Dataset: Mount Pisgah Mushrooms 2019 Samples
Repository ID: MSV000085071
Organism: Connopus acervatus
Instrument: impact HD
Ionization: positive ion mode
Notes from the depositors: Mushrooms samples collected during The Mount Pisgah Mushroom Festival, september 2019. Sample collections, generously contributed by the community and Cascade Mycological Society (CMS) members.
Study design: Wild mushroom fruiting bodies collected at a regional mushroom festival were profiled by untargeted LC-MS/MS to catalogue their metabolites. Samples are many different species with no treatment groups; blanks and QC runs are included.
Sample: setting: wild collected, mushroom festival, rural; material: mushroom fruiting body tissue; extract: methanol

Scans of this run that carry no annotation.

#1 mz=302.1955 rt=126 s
Ion m/z | Intensity
:-: | :-:
72.0490 | 60
86.0665 | 37
103.0046 | 64
110.0440 | 25
143.0943 | 100
146.0360 | 17
157.0210 | 37
157.1112 | 11
174.0488 | 64
188.0511 | 45

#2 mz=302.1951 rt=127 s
Ion m/z | Intensity
:-: | :-:
72.0490 | 59
86.0666 | 36
103.0051 | 45
110.0444 | 24
143.0943 | 100
146.0358 | 17
157.0210 | 21
157.1118 | 16
174.0487 | 41
188.0504 | 42

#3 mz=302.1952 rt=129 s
Ion m/z | Intensity
:-: | :-:
72.0490 | 62
84.0511 | 13
86.0664 | 57
103.0042 | 14
110.0440 | 28
143.0942 | 100
146.0363 | 22
157.1110 | 22
174.0494 | 14
188.0508 | 47

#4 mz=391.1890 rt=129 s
Ion m/z | Intensity
:-: | :-:
86.0667 | 10
116.0439 | 11
120.0546 | 100
121.0579 | 11
165.0806 | 44
186.0717 | 7
226.1024 | 7
227.0882 | 7
242.0647 | 10
259.0927 | 7

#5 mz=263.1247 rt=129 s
Ion m/z | Intensity
:-: | :-:
70.0328 | 6
72.0487 | 4
84.9986 | 5
103.0260 | 13
116.0439 | 27
120.0547 | 100
121.0579 | 8

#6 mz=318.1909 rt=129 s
Ion m/z | Intensity
:-: | :-:
72.0488 | 15
84.0500 | 6
86.0662 | 47
114.0645 | 17
129.0786 | 8
159.0904 | 100
160.0933 | 6
173.1082 | 10
185.0784 | 6
199.1616 | 9

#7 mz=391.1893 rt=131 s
Ion m/z | Intensity
:-: | :-:
86.0662 | 8
116.0440 | 11
120.0548 | 100
121.0575 | 7
165.0807 | 37
186.0717 | 6
226.1023 | 7
242.0666 | 8
268.1404 | 6
272.1474 | 6

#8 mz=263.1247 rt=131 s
Ion m/z | Intensity
:-: | :-:
70.0332 | 8
103.0265 | 11
116.0441 | 22
120.0547 | 100
121.0579 | 7

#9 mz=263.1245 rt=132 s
Ion m/z | Intensity
:-: | :-:
70.0330 | 6
103.0266 | 10
116.0441 | 24
120.0547 | 100
121.0582 | 7

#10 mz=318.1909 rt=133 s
Ion m/z | Intensity
:-: | :-:
72.0485 | 11
84.0501 | 8
86.0666 | 27
110.0440 | 7
114.0646 | 14
120.0555 | 5
129.0778 | 9
159.0906 | 100
160.0942 | 6
173.1069 | 10

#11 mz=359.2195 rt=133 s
Ion m/z | Intensity
:-: | :-:
72.0484 | 22
86.0666 | 30
102.0268 | 18
132.0767 | 19
138.0673 | 30
182.1088 | 34
183.0925 | 100
185.0781 | 21
201.1053 | 60
234.0959 | 45

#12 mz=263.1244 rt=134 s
Ion m/z | Intensity
:-: | :-:
70.0325 | 9
103.0266 | 11
116.0440 | 26
120.0548 | 100
121.0576 | 8

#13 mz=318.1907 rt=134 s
Ion m/z | Intensity
:-: | :-:
72.0490 | 12
86.0664 | 27
110.0444 | 5
114.0643 | 15
120.0539 | 5
129.0773 | 6
159.0905 | 100
160.0930 | 5
173.1068 | 7
187.0872 | 5

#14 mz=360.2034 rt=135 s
Ion m/z | Intensity
:-: | :-:
72.0485 | 23
84.0140 | 20
86.0669 | 29
102.0275 | 24
120.0544 | 22
132.0771 | 22
138.0670 | 21
156.0792 | 27
183.0927 | 99
201.1049 | 100

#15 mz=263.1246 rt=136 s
Ion m/z | Intensity
:-: | :-:
70.0324 | 6
103.0260 | 13
116.0440 | 25
120.0548 | 100
121.0582 | 7

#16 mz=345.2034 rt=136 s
Ion m/z | Intensity
:-: | :-:
72.0490 | 30
86.0664 | 35
127.0614 | 53
132.0771 | 20
141.0785 | 77
142.0619 | 16
152.0479 | 25
169.0761 | 62
186.1039 | 100
187.0884 | 42

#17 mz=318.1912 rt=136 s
Ion m/z | Intensity
:-: | :-:
72.0491 | 13
86.0664 | 24
87.0251 | 4
114.0648 | 14
159.0906 | 100
160.0938 | 6
173.1079 | 6

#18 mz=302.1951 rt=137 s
Ion m/z | Intensity
:-: | :-:
72.0489 | 49
86.0664 | 18
110.0440 | 9
129.0770 | 7
132.0771 | 10
143.0940 | 100
144.0972 | 5
146.0362 | 6
171.0915 | 8
188.0513 | 18

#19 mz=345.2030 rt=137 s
Ion m/z | Intensity
:-: | :-:
72.0487 | 46
86.0666 | 50
127.0613 | 80
141.0784 | 99
142.0628 | 32
152.0477 | 29
169.0760 | 69
186.1038 | 100
187.0881 | 83
201.1047 | 33

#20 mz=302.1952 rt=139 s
Ion m/z | Intensity
:-: | :-:
72.0489 | 48
86.0667 | 16
110.0440 | 5
132.0772 | 11
143.0940 | 100
144.0968 | 6
146.0372 | 6
171.0914 | 7
188.0511 | 16
231.1531 | 5

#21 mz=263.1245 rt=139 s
Ion m/z | Intensity
:-: | :-:
70.0326 | 5
103.0263 | 13
116.0442 | 26
120.0548 | 100
121.0582 | 8

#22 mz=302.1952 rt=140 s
Ion m/z | Intensity
:-: | :-:
72.0491 | 49
86.0665 | 18
132.0773 | 14
143.0943 | 100
144.0975 | 5
146.0367 | 7
157.1112 | 6
171.0914 | 9
188.0515 | 16
231.1536 | 5

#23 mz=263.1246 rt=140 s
Ion m/z | Intensity
:-: | :-:
70.0332 | 6
103.0265 | 11
116.0442 | 25
120.0548 | 100
121.0577 | 8

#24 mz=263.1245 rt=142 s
Ion m/z | Intensity
:-: | :-:
70.0329 | 6
103.0265 | 12
116.0444 | 23
120.0548 | 100
121.0585 | 7

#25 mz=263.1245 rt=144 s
Ion m/z | Intensity
:-: | :-:
70.0329 | 6
86.0667 | 4
103.0263 | 10
116.0441 | 23
120.0548 | 100
121.0582 | 8

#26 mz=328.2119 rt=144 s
Ion m/z | Intensity
:-: | :-:
70.0331 | 72
72.0489 | 31
86.0663 | 100
120.0547 | 47
136.0516 | 73
169.1123 | 65
183.1292 | 30
185.1444 | 39
229.1375 | 38
244.1502 | 29

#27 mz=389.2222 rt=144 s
Ion m/z | Intensity
:-: | :-:
86.0664 | 31
120.0543 | 19
145.0653 | 21
164.0852 | 19
172.0542 | 20
174.0699 | 19
200.0520 | 19
230.1219 | 38
246.0969 | 100
264.1083 | 38

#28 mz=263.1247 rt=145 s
Ion m/z | Intensity
:-: | :-:
70.0332 | 7
84.0506 | 4
86.0664 | 5
103.0265 | 13
116.0440 | 23
120.0548 | 100
121.0578 | 8

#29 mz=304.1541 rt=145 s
Ion m/z | Intensity
:-: | :-:
72.0490 | 16
86.0661 | 9
132.0565 | 8
132.0771 | 9
144.0573 | 10
146.0368 | 35
159.0696 | 18
188.0510 | 100
189.0546 | 9
205.0790 | 9

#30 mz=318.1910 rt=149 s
Ion m/z | Intensity
:-: | :-:
72.0489 | 63
86.0665 | 59
113.0446 | 32
120.0550 | 39
129.0777 | 17
132.0769 | 100
159.0905 | 38
173.1080 | 65
201.1045 | 19
219.1167 | 81

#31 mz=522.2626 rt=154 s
Ion m/z | Intensity
:-: | :-:
86.0664 | 52
120.0544 | 52
150.0687 | 52
185.1447 | 69
198.0939 | 59
216.1056 | 100
230.1227 | 49
279.1204 | 95
297.1473 | 50
438.2160 | 83

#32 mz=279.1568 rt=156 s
Ion m/z | Intensity
:-: | :-:
86.0666 | 83
120.0549 | 50
150.0318 | 32
166.0650 | 13
173.0503 | 100
177.0454 | 38
215.1005 | 28
233.1122 | 99
234.1154 | 12
261.1092 | 21

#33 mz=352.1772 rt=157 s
Ion m/z | Intensity
:-: | :-:
70.0331 | 17
72.0489 | 18
86.0664 | 38
110.0445 | 31
120.0549 | 100
129.0777 | 26
136.0513 | 58
159.0907 | 76
166.0646 | 28
175.0984 | 21

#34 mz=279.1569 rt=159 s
Ion m/z | Intensity
:-: | :-:
69.0375 | 8
86.0666 | 100
87.0697 | 7
110.0444 | 11
120.0548 | 63
121.0578 | 8
156.0538 | 5
166.0650 | 12
170.0388 | 5
233.1120 | 5

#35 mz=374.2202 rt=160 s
Ion m/z | Intensity
:-: | :-:
84.0143 | 19
86.0665 | 78
102.0271 | 20
120.0547 | 12
129.0408 | 33
132.0769 | 18
170.0964 | 23
197.1095 | 74
215.1215 | 100
216.1248 | 13

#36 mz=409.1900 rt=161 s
Ion m/z | Intensity
:-: | :-:
139.0877 | 5
240.1435 | 15
268.1404 | 29
269.1437 | 5
286.1519 | 100
287.1556 | 15

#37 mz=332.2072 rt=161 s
Ion m/z | Intensity
:-: | :-:
86.0665 | 38
128.0819 | 16
173.1077 | 100
174.1106 | 7

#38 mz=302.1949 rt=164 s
Ion m/z | Intensity
:-: | :-:
86.0663 | 100
87.0706 | 7
120.0543 | 11
129.0774 | 6
132.0773 | 46
142.0987 | 17
143.0941 | 58
171.0914 | 10
189.1043 | 22
256.1758 | 6

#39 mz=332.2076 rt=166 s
Ion m/z | Intensity
:-: | :-:
86.0665 | 39
128.0820 | 10
132.0772 | 7
173.1077 | 100
174.0340 | 4
174.1109 | 7
201.1044 | 4
219.1170 | 4

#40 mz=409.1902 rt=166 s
Ion m/z | Intensity
:-: | :-:
86.0664 | 19
120.0546 | 23
129.0408 | 9
166.0650 | 12
196.1251 | 17
197.1092 | 14
240.1437 | 15
268.1403 | 34
286.1521 | 100
287.1552 | 14

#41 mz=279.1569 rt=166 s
Ion m/z | Intensity
:-: | :-:
86.0666 | 72
111.0171 | 10
120.0550 | 100
121.0580 | 9
127.0082 | 16
129.0779 | 8
155.0484 | 16
166.0645 | 12
173.0593 | 12
185.0807 | 11

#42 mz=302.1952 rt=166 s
Ion m/z | Intensity
:-: | :-:
86.0665 | 100
87.0701 | 5
120.0549 | 6
129.0768 | 5
132.0771 | 26
143.0945 | 81
168.0380 | 6
170.0393 | 6
171.0924 | 7
189.1037 | 10

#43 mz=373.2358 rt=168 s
Ion m/z | Intensity
:-: | :-:
84.0139 | 12
86.0665 | 100
120.0550 | 23
131.0931 | 25
132.0771 | 29
157.1108 | 16
197.1097 | 45
215.1212 | 24
242.1340 | 39
243.1184 | 44

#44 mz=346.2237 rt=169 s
Ion m/z | Intensity
:-: | :-:
74.0283 | 15
86.0666 | 100
132.0770 | 26
142.0990 | 33
152.0843 | 19
169.1124 | 12
185.1453 | 18
187.1245 | 47
215.1210 | 16
233.1330 | 34

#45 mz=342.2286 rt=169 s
Ion m/z | Intensity
:-: | :-:
70.0329 | 23
86.0664 | 42
132.0773 | 4
183.1293 | 12
185.1449 | 11
229.1382 | 100
230.1416 | 8

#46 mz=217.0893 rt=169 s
Ion m/z | Intensity
:-: | :-:
83.0185 | 43
99.0169 | 7
101.0312 | 24
111.0173 | 80
113.0334 | 29
127.0506 | 15
129.0299 | 5
155.0481 | 100
173.0606 | 43
217.0870 | 7

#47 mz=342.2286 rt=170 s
Ion m/z | Intensity
:-: | :-:
70.0329 | 27
72.0488 | 20
86.0666 | 100
132.0778 | 8
183.1288 | 17
185.1451 | 52
213.1424 | 8
229.1380 | 81
230.1409 | 10
231.1537 | 14

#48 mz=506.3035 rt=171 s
Ion m/z | Intensity
:-: | :-:
164.0852 | 32
198.0938 | 32
212.1109 | 28
216.1059 | 32
230.1223 | 94
263.1612 | 100
291.1576 | 39
293.1732 | 29
311.1852 | 35
422.2588 | 51

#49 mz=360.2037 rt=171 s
Ion m/z | Intensity
:-: | :-:
70.0330 | 28
86.0667 | 76
120.0543 | 100
129.0774 | 25
143.0938 | 40
156.0797 | 25
168.1534 | 63
185.0792 | 29
201.1048 | 91
245.1340 | 27

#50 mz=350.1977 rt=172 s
Ion m/z | Intensity
:-: | :-:
86.0666 | 86
120.0548 | 74
121.0576 | 6
157.1113 | 100
158.1154 | 6
166.0651 | 29
185.1095 | 6
191.0977 | 6
313.1443 | 8
331.1547 | 16

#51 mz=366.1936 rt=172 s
Ion m/z | Intensity
:-: | :-:
86.0666 | 48
110.0438 | 7
120.0550 | 46
127.0071 | 10
128.0819 | 11
166.0649 | 21
173.1077 | 100
174.1114 | 7
207.0938 | 18
265.1235 | 13

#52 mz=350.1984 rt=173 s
Ion m/z | Intensity
:-: | :-:
86.0667 | 52
120.0550 | 100
146.0732 | 11
157.1114 | 34
166.0648 | 43
191.0988 | 15
235.0797 | 14
245.0660 | 22
247.0812 | 9
291.0739 | 9

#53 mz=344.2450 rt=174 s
Ion m/z | Intensity
:-: | :-:
72.0489 | 25
86.0667 | 96
120.0551 | 13
129.0775 | 12
132.0778 | 12
173.1081 | 28
183.0926 | 12
185.1449 | 100
213.1415 | 11
231.1537 | 15

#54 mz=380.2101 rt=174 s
Ion m/z | Intensity
:-: | :-:
86.0664 | 27
101.0429 | 15
120.0547 | 68
142.0987 | 13
143.0953 | 10
166.0648 | 14
176.0856 | 12
187.1248 | 100
219.0951 | 12
221.1112 | 38

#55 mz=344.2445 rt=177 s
Ion m/z | Intensity
:-: | :-:
70.0327 | 9
72.0491 | 29
86.0666 | 100
120.0549 | 12
127.0076 | 10
185.0786 | 19
185.1448 | 70
186.0857 | 9
231.1534 | 12
243.1548 | 9

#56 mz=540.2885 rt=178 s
Ion m/z | Intensity
:-: | :-:
216.1056 | 51
229.1383 | 100
230.1224 | 85
263.1610 | 89
264.1091 | 83
299.1269 | 67
454.2282 | 56
456.2425 | 50
458.2235 | 63
502.2512 | 40

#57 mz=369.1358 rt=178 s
Ion m/z | Intensity
:-: | :-:
103.0267 | 17
120.0549 | 79
143.0491 | 12
144.0574 | 36
147.0573 | 13
158.0743 | 10
190.0670 | 63
204.0834 | 10
246.0972 | 100
247.1001 | 13

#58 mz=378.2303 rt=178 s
Ion m/z | Intensity
:-: | :-:
86.0664 | 32
120.0549 | 100
121.0581 | 7
166.0646 | 7
176.0864 | 38
185.1452 | 22
217.1181 | 7
221.1113 | 14
229.1385 | 13
233.1334 | 11

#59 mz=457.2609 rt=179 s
Ion m/z | Intensity
:-: | :-:
70.0331 | 19
86.0668 | 19
120.0547 | 10
127.0073 | 9
201.1051 | 65
227.0537 | 24
229.1019 | 10
229.1384 | 100
230.1406 | 14
412.1644 | 9

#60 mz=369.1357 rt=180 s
Ion m/z | Intensity
:-: | :-:
103.0263 | 17
120.0549 | 78
143.0492 | 11
144.0571 | 37
147.0572 | 14
158.0745 | 11
190.0668 | 64
204.0838 | 11
246.0970 | 100
247.1006 | 14

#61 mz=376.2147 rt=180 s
Ion m/z | Intensity
:-: | :-:
70.0329 | 36
86.0666 | 24
120.0548 | 100
169.1118 | 18
183.1291 | 38
185.0786 | 11
217.1175 | 18
229.1382 | 45
263.1246 | 75
264.1270 | 11

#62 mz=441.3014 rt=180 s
Ion m/z | Intensity
:-: | :-:
70.0333 | 40
86.0667 | 67
120.0549 | 56
136.0515 | 39
169.1125 | 100
183.1291 | 60
185.1450 | 59
197.1091 | 61
211.1264 | 40
229.1381 | 89

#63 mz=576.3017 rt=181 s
Ion m/z | Intensity
:-: | :-:
70.0331 | 9
86.0667 | 8
120.0551 | 6
157.1114 | 35
166.0648 | 15
181.0773 | 9
185.1087 | 24
209.0742 | 10
263.1249 | 100
264.1281 | 17

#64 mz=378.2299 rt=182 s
Ion m/z | Intensity
:-: | :-:
70.0332 | 12
72.0490 | 28
86.0665 | 75
120.0547 | 88
166.0650 | 28
185.1448 | 100
213.1416 | 11
229.1381 | 28
259.0455 | 12
263.1243 | 13

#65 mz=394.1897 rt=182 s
Ion m/z | Intensity
:-: | :-:
120.0545 | 16
127.0071 | 25
165.0448 | 21
215.1004 | 40
233.1122 | 73
292.1350 | 100
293.1381 | 17
346.2023 | 24
351.2108 | 16
392.2101 | 70

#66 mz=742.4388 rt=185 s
Ion m/z | Intensity
:-: | :-:
171.1280 | 14
183.1296 | 29
199.1257 | 18
211.1265 | 43
314.1601 | 81
315.1626 | 17
316.1757 | 100
317.1782 | 18
399.2535 | 14
427.2502 | 15

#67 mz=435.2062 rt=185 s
Ion m/z | Intensity
:-: | :-:
159.0618 | 47
162.0002 | 13
179.0280 | 11
202.1076 | 9
266.1615 | 24
287.1298 | 12
294.1578 | 50
295.1613 | 9
312.1694 | 100
313.1727 | 19

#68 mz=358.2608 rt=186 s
Ion m/z | Intensity
:-: | :-:
86.0664 | 100
87.0701 | 6
127.0077 | 5
129.0408 | 7
132.0775 | 7
185.0790 | 5
197.1100 | 10
199.1618 | 38
227.1595 | 5
245.1711 | 11

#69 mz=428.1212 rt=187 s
Ion m/z | Intensity
:-: | :-:
152.9894 | 9
199.0205 | 45
323.0381 | 14
325.0536 | 27
341.0497 | 35
342.0529 | 7
351.0340 | 35
352.0370 | 7
369.0456 | 100
370.0490 | 22

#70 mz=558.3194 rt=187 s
Ion m/z | Intensity
:-: | :-:
127.0073 | 26
145.0197 | 7
185.0784 | 61
186.0845 | 17
229.1381 | 5
437.2420 | 6
512.3120 | 5
514.3281 | 100
515.3311 | 33
516.3298 | 9

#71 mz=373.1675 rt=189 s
Ion m/z | Intensity
:-: | :-:
86.0667 | 19
125.9992 | 35
127.0072 | 64
148.0900 | 25
176.0865 | 43
185.0777 | 75
186.0858 | 29
201.1055 | 20
250.1286 | 100
331.1895 | 20

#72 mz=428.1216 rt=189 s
Ion m/z | Intensity
:-: | :-:
127.0072 | 19
131.0245 | 11
155.0285 | 10
199.0205 | 53
200.0240 | 7
307.0422 | 14
325.0538 | 100
326.0568 | 21
384.1299 | 35
385.1328 | 8

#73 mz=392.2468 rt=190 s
Ion m/z | Intensity
:-: | :-:
86.0666 | 100
120.0549 | 54
127.0072 | 11
166.0640 | 13
185.0782 | 21
186.0844 | 8
199.1616 | 70
227.1596 | 7
279.1567 | 10
292.1336 | 8

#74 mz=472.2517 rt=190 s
Ion m/z | Intensity
:-: | :-:
86.0665 | 74
116.0442 | 52
120.0546 | 66
132.0560 | 69
148.9827 | 83
159.0690 | 63
187.0672 | 76
216.0963 | 93
244.0934 | 100
348.1347 | 55

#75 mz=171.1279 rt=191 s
Ion m/z | Intensity
:-: | :-:
72.0125 | 100
83.0553 | 28
89.0419 | 25
115.0277 | 6
171.1285 | 24

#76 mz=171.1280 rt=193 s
Ion m/z | Intensity
:-: | :-:
72.0126 | 100
83.0552 | 17
89.0412 | 13
91.0245 | 6
115.0280 | 10
171.1276 | 15

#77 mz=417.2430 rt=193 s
Ion m/z | Intensity
:-: | :-:
130.0403 | 30
132.0557 | 20
144.0574 | 14
159.0695 | 100
170.0391 | 41
186.1079 | 30
187.0670 | 35
213.1212 | 28
241.1182 | 38
258.1454 | 50

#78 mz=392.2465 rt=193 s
Ion m/z | Intensity
:-: | :-:
86.0664 | 55
120.0546 | 100
121.0574 | 8
127.0072 | 6
166.0647 | 13
185.0784 | 12
197.1087 | 6
199.1617 | 24
233.1482 | 16
279.1557 | 8

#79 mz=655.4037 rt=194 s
Ion m/z | Intensity
:-: | :-:
72.0489 | 6
171.1284 | 25
199.1255 | 27
201.1046 | 7
229.1382 | 98
230.1411 | 14
314.1599 | 100
315.1628 | 18
399.2531 | 12
427.2488 | 11

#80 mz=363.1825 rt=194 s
Ion m/z | Intensity
:-: | :-:
110.0329 | 5
164.1216 | 11
194.1349 | 25
240.1436 | 100
241.1470 | 13

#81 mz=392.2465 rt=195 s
Ion m/z | Intensity
:-: | :-:
86.0662 | 32
120.0548 | 100
125.9992 | 9
127.0073 | 13
159.0222 | 19
185.0408 | 15
185.0774 | 23
186.0851 | 15
203.0514 | 11
233.1487 | 19

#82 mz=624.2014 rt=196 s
Ion m/z | Intensity
:-: | :-:
127.0073 | 32
355.1019 | 13
399.0942 | 26
521.1351 | 100
522.1376 | 32
537.1297 | 13
540.0035 | 10
580.2100 | 49
581.2131 | 17
622.0285 | 82

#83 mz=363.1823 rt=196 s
Ion m/z | Intensity
:-: | :-:
110.0332 | 6
116.0436 | 7
120.0549 | 24
164.1218 | 9
185.0785 | 8
186.0822 | 7
194.1352 | 28
233.0645 | 24
240.1435 | 100
241.1475 | 17

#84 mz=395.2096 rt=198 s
Ion m/z | Intensity
:-: | :-:
98.0318 | 25
120.0546 | 20
127.0079 | 20
144.0415 | 24
185.0782 | 27
186.0854 | 21
254.1606 | 100
255.1644 | 19
272.1710 | 50
393.2147 | 21

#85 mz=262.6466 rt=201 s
Ion m/z | Intensity
:-: | :-:
81.0391 | 10
109.0740 | 11
120.0552 | 11
124.9915 | 10
127.0072 | 100
185.0782 | 11
186.0862 | 52
188.1244 | 8
230.0797 | 20
249.1268 | 15

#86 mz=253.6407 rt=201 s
Ion m/z | Intensity
:-: | :-:
81.0391 | 9
93.0410 | 11
119.0584 | 10
127.0073 | 100
179.0948 | 11
182.0771 | 10
185.0787 | 13
186.0859 | 42
230.0793 | 15
237.1445 | 10

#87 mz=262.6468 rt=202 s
Ion m/z | Intensity
:-: | :-:
81.0397 | 6
109.0739 | 5
120.0550 | 8
124.9912 | 7
127.0073 | 100
128.0105 | 7
185.0784 | 14
186.0863 | 53
230.0793 | 19
249.1281 | 7

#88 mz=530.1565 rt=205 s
Ion m/z | Intensity
:-: | :-:
167.0060 | 7
185.0785 | 100
186.0845 | 24
301.0587 | 11
412.0664 | 9
458.1707 | 7
471.1413 | 39
472.1445 | 12
486.1651 | 38
487.1689 | 12

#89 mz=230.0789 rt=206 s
Ion m/z | Intensity
:-: | :-:
91.0243 | 9
99.9932 | 11
105.0436 | 6
127.0074 | 100
147.0567 | 6
175.0550 | 16
185.0386 | 9
186.0467 | 10
186.0864 | 6
203.0527 | 13

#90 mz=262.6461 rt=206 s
Ion m/z | Intensity
:-: | :-:
95.0563 | 8
125.9992 | 9
127.0069 | 100
128.0101 | 8
151.0888 | 7
170.0539 | 7
171.0024 | 15
185.0780 | 41
186.0861 | 64
230.0803 | 18

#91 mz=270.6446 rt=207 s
Ion m/z | Intensity
:-: | :-:
125.9987 | 12
127.0071 | 100
151.0890 | 15
152.9888 | 8
165.1060 | 8
171.0012 | 21
185.0783 | 45
186.0859 | 67
187.0888 | 7
230.0793 | 27

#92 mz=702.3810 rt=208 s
Ion m/z | Intensity
:-: | :-:
185.0780 | 39
186.0849 | 26
309.1388 | 87
656.3732 | 100
657.3765 | 47
658.3862 | 79
659.3904 | 41
660.3962 | 17
700.3676 | 19
702.3796 | 19

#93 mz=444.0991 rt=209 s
Ion m/z | Intensity
:-: | :-:
133.0037 | 22
171.0053 | 19
214.9987 | 29
308.0498 | 6
323.0204 | 6
341.0316 | 100
342.0341 | 22
343.0294 | 10
400.1075 | 47
401.1102 | 11

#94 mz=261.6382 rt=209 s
Ion m/z | Intensity
:-: | :-:
91.0247 | 8
93.0410 | 9
126.0003 | 12
127.0072 | 100
171.0017 | 9
185.0784 | 33
186.0858 | 64
187.0887 | 10
221.0915 | 9
230.0795 | 24

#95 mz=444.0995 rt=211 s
Ion m/z | Intensity
:-: | :-:
127.0073 | 10
133.0041 | 30
171.0052 | 23
214.9985 | 34
308.0508 | 8
341.0311 | 100
342.0343 | 25
343.0283 | 11
400.1081 | 42
401.1106 | 10

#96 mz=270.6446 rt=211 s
Ion m/z | Intensity
:-: | :-:
107.0582 | 8
127.0072 | 100
151.0086 | 9
151.0886 | 22
152.9896 | 15
171.0012 | 31
185.0781 | 25
186.0861 | 58
230.0793 | 30
249.1270 | 10

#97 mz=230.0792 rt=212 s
Ion m/z | Intensity
:-: | :-:
99.9932 | 10
115.0271 | 7
124.9919 | 5
125.9993 | 20
127.0071 | 100
128.0094 | 4
143.0036 | 6
170.0533 | 17
185.0783 | 7
186.0858 | 6

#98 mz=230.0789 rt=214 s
Ion m/z | Intensity
:-: | :-:
98.9850 | 5
99.9933 | 11
124.9907 | 8
125.9991 | 18
127.0071 | 100
128.0101 | 5
143.0037 | 7
170.0539 | 16
185.0777 | 7
186.0859 | 5

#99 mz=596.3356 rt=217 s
Ion m/z | Intensity
:-: | :-:
127.0073 | 42
184.0705 | 86
185.0776 | 62
186.0851 | 35
317.2003 | 18
495.2846 | 17
552.3442 | 100
553.3481 | 36
554.3553 | 25
556.3760 | 40

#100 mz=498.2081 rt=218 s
Ion m/z | Intensity
:-: | :-:
105.0059 | 20
332.1755 | 91
333.1786 | 19
376.1674 | 8
498.2086 | 100

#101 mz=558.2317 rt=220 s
Ion m/z | Intensity
:-: | :-:
105.0058 | 80
127.0073 | 35
185.0784 | 66
186.0850 | 22
198.1046 | 32
273.0621 | 21
435.2612 | 18
512.3478 | 100
513.3508 | 26
558.2312 | 69

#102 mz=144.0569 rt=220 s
Ion m/z | Intensity
:-: | :-:
77.0074 | 13
103.0248 | 22
105.0167 | 12
115.0274 | 46
116.0323 | 13
117.0307 | 14
127.0296 | 16
128.0254 | 20
142.0410 | 20
144.0570 | 100

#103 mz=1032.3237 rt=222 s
Ion m/z | Intensity
:-: | :-:
459.1715 | 15
463.1818 | 27
464.1845 | 11
489.1624 | 51
490.1660 | 21
507.1734 | 58
508.1772 | 25
551.1641 | 100
552.1663 | 46
553.1714 | 14

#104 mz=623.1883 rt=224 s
Ion m/z | Intensity
:-: | :-:
105.0060 | 9
199.0567 | 7
396.1367 | 6
397.0780 | 16
456.1537 | 9
519.1194 | 63
520.1221 | 18
578.1941 | 100
579.1970 | 33
580.1962 | 10

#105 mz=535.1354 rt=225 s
Ion m/z | Intensity
:-: | :-:
127.0073 | 66
146.0038 | 54
185.0786 | 45
309.2301 | 33
433.2102 | 46
435.2267 | 100
435.2592 | 91
492.2842 | 47
494.3019 | 75
494.3333 | 68

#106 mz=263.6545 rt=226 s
Ion m/z | Intensity
:-: | :-:
81.0392 | 8
93.0408 | 5
95.0567 | 10
109.0740 | 5
127.0072 | 100
128.0096 | 6
171.0013 | 10
186.0861 | 50
187.0885 | 4
230.0794 | 19

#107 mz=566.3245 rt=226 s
Ion m/z | Intensity
:-: | :-:
184.0705 | 57
185.0776 | 36
186.0858 | 38
199.0952 | 29
230.0795 | 65
319.2162 | 100
320.2195 | 24
504.3224 | 27
522.3336 | 89
523.3365 | 31

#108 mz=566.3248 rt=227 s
Ion m/z | Intensity
:-: | :-:
184.0706 | 62
185.0777 | 34
186.0861 | 40
199.0952 | 34
230.0796 | 63
319.2162 | 100
320.2199 | 25
504.3224 | 25
522.3336 | 78
523.3370 | 27

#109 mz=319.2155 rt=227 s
Ion m/z | Intensity
:-: | :-:
135.0560 | 100
136.0595 | 9
149.0732 | 6
161.0740 | 15
177.1068 | 54
178.1116 | 5
191.1238 | 6
263.1508 | 4
301.0583 | 6
319.2162 | 21

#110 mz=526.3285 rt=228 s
Ion m/z | Intensity
:-: | :-:
127.0073 | 47
145.0200 | 41
185.0785 | 24
405.2508 | 33
420.2328 | 25
421.2438 | 48
479.3092 | 35
480.3190 | 58
482.3368 | 100
483.3401 | 36

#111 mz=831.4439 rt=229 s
Ion m/z | Intensity
:-: | :-:
440.1775 | 6
457.2039 | 39
458.2072 | 10
501.1951 | 100
502.1982 | 27
503.2006 | 5

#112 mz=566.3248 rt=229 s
Ion m/z | Intensity
:-: | :-:
184.0704 | 61
185.0777 | 38
186.0859 | 36
199.0952 | 39
212.1044 | 26
230.0795 | 55
319.2161 | 98
504.3217 | 36
522.3336 | 100
523.3367 | 35

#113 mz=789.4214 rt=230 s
Ion m/z | Intensity
:-: | :-:
199.0892 | 45
200.0923 | 5
431.1761 | 12
444.1476 | 5
459.1719 | 100
460.1750 | 26

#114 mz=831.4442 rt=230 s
Ion m/z | Intensity
:-: | :-:
440.1770 | 7
457.2038 | 40
458.2076 | 11
497.2843 | 5
498.2865 | 4
499.2973 | 4
501.1953 | 100
502.1982 | 29
503.2011 | 6

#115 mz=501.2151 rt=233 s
Ion m/z | Intensity
:-: | :-:
114.1012 | 70
152.0845 | 100
154.1113 | 22
180.0927 | 45
197.1458 | 25
261.0608 | 23
398.1611 | 28
440.1764 | 32
457.2184 | 74
501.2135 | 33

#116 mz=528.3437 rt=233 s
Ion m/z | Intensity
:-: | :-:
127.0073 | 58
145.0197 | 37
185.0773 | 15
186.0867 | 12
423.2497 | 10
425.2783 | 17
481.3233 | 10
482.3310 | 28
484.3523 | 100
485.3564 | 31

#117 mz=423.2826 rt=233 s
Ion m/z | Intensity
:-: | :-:
95.0566 | 5
121.0760 | 6
124.0139 | 100
125.0171 | 15
239.1649 | 10
257.1762 | 9
285.1718 | 31
286.1752 | 7
420.2661 | 14
421.2701 | 13

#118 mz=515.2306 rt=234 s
Ion m/z | Intensity
:-: | :-:
84.0508 | 37
143.1307 | 29
152.0842 | 22
321.2324 | 17
412.1712 | 22
471.2425 | 24
485.1885 | 28
512.2953 | 100
513.2961 | 49
515.2345 | 27
